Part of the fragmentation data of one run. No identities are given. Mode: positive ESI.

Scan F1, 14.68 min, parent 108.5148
strong (>30%): 97.007 98.009 96.005
medium (5-30%): 88.998 87.997 107.010 106.008 87.001 86.003 100.946

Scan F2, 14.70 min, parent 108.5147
strong (>30%): 96.006 98.011 87.001 97.007
medium (5-30%): 97.987 77.993 95.009 85.000

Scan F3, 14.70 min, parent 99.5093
strong (>30%): 97.008 88.001
medium (5-30%): 96.006 98.004 86.999 88.998
weak (<5%): 76.936

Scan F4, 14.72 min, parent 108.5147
strong (>30%): 87.000 96.006
medium (5-30%): 77.993 86.003 95.007 98.010 97.006 88.002

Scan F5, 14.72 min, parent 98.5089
strong (>30%): 87.001 96.007 97.006
medium (5-30%): 95.009 88.002 88.952 88.122 87.119 84.954
weak (<5%): 90.944 90.021

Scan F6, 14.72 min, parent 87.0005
strong (>30%): 84.011 82.679

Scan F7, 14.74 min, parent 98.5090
strong (>30%): 87.000 96.006
medium (5-30%): 77.995 97.008 88.002
weak (<5%): 90.945 90.931

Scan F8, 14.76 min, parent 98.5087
strong (>30%): 87.000 96.006
medium (5-30%): 97.006 88.001 90.946
weak (<5%): 77.995

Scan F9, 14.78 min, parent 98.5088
strong (>30%): 87.000 96.006
medium (5-30%): 97.006 87.999
weak (<5%): 90.946 86.001

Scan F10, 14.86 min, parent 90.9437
strong (>30%): 86.999
medium (5-30%): 88.001 88.019 76.016 78.997 88.112

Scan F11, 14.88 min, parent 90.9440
strong (>30%): 87.000 88.001 88.019
medium (5-30%): 77.995 85.018

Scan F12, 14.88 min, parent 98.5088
strong (>30%): 87.001 96.006
medium (5-30%): 77.995
weak (<5%): 90.943

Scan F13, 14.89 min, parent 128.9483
strong (>30%): 128.947 117.000 83.085 88.046 104.027 88.927 107.948 100.930 125.963
medium (5-30%): 115.943 88.944

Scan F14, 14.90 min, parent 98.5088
strong (>30%): 87.001 96.006
weak (<5%): 90.943 77.994 86.004

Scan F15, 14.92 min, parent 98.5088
strong (>30%): 96.006 87.001
medium (5-30%): 86.004 90.946
weak (<5%): 97.005 77.994

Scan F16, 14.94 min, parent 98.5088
strong (>30%): 87.001 96.006
medium (5-30%): 97.006 90.944
weak (<5%): 95.008

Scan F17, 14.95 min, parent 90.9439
strong (>30%): 87.000 88.018
medium (5-30%): 88.000 90.944

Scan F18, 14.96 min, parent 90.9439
strong (>30%): 87.001
medium (5-30%): 77.994 90.944 86.001 82.995
weak (<5%): 88.000 74.932

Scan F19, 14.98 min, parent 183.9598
strong (>30%): 159.969 141.955 130.965
medium (5-30%): 90.941 118.942 148.969 113.960 163.941 128.947 177.980 140.949 107.946 114.952 142.958 111.961 161.975 132.976 135.962 154.009 176.981 89.935 150.956 97.972 102.942 135.943 149.086 149.983 143.977

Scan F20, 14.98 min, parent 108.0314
strong (>30%): 87.001
medium (5-30%): 77.994 86.005 99.010 87.996 96.009 99.944
weak (<5%): 91.944

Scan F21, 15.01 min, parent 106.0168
strong (>30%): 87.001 99.945 96.005
medium (5-30%): 97.005 90.943 86.003 77.997 100.944 93.999 74.913 95.010
weak (<5%): 97.049

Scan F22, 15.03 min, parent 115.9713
strong (>30%): 87.001 90.944 99.944 113.961 97.006 96.006
medium (5-30%): 74.933 88.000 108.960 106.011 85.005 89.998 95.008 97.947 100.937 98.936 105.933
weak (<5%): 114.094

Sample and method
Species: Citrus sinensis
Instrument: maXis 4G
Run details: material: leaf; extract: ethanol (100%)
Title: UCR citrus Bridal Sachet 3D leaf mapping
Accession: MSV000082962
